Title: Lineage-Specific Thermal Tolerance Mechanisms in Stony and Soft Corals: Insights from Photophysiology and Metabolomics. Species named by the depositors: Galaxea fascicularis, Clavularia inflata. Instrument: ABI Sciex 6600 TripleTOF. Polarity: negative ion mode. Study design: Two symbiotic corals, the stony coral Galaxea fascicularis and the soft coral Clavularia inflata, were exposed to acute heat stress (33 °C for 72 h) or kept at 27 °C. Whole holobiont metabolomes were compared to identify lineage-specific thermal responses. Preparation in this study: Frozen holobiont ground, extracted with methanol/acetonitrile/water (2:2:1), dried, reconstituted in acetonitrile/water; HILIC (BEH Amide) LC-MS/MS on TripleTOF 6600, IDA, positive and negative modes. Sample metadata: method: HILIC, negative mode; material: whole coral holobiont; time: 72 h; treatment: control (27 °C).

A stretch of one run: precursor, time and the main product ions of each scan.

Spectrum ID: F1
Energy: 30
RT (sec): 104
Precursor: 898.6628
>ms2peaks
103.0027=3
722.4938=20
735.5052=28
735.5542=10
736.5555=20
779.6126=10
794.6070=100
794.6580=16
796.5939=16
796.6197=95
796.6511=21
836.6277=16
838.6794=24
838.6963=27

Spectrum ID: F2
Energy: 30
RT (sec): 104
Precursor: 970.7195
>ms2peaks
61.9913=5
301.2174=20
397.1329=13
398.1313=7
634.3535=23
681.3652=3
682.3345=6
782.6158=100
910.5205=21
910.5441=10
910.5756=28

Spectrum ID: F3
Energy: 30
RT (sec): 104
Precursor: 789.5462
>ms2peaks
61.9898=78
726.5500=100
726.5902=8
729.5418=16
753.5680=8
789.5397=100

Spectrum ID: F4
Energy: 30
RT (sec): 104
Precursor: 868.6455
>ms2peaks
630.5978=4
706.5108=2
794.5633=5
808.6295=100
810.6453=19

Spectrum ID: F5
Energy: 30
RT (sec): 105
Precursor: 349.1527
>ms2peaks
71.0143=3
97.0677=3
123.0831=2
125.0975=5
151.0769=6
161.0427=2
169.0866=100
233.1428=2
248.9837=4

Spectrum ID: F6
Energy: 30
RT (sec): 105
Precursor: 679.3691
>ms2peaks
167.0306=2
169.0847=100
253.0928=26
273.1827=37
273.2009=5
377.2497=15

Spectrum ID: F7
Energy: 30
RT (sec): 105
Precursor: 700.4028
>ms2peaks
97.0668=12
119.0323=13
141.0964=7
169.0860=100
187.0931=8
235.0832=36
275.1911=5
302.2142=21
397.1289=50
397.1489=24
398.1386=62
415.1390=30
415.1573=27
416.1403=54
416.1728=6
574.2947=46
574.3132=57
593.2182=7

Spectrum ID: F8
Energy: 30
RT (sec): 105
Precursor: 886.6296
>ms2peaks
61.9916=6
75.0078=5
103.0031=9
116.9304=4
254.2234=2
394.2946=6
780.6024=30
782.6147=100
796.6467=4
810.6359=7
812.5806=22
824.6437=7
826.6639=7
886.6303=16

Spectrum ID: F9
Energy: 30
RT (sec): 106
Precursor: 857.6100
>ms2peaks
59.0164=2
61.9893=34
736.5214=9
736.5590=3
737.5334=29
782.6098=10
783.5293=4
783.6055=32
795.6135=11
796.6257=23
797.6201=76
797.6439=100
797.7164=15
810.6463=17
810.6708=4
811.6454=31
818.5890=14
818.6182=9

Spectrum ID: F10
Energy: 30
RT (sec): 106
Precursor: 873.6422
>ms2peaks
61.9887=94
797.5956=2
797.6514=4
812.6651=11
813.6230=2
813.6595=10
857.6010=2
870.8431=3
873.6437=100

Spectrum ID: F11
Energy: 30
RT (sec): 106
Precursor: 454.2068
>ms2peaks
61.9904=100
168.0679=7
265.1478=33

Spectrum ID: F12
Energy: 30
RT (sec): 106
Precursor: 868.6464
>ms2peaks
628.5826=2
646.5732=2
783.5860=2
783.6329=2
794.5776=6
808.6292=100
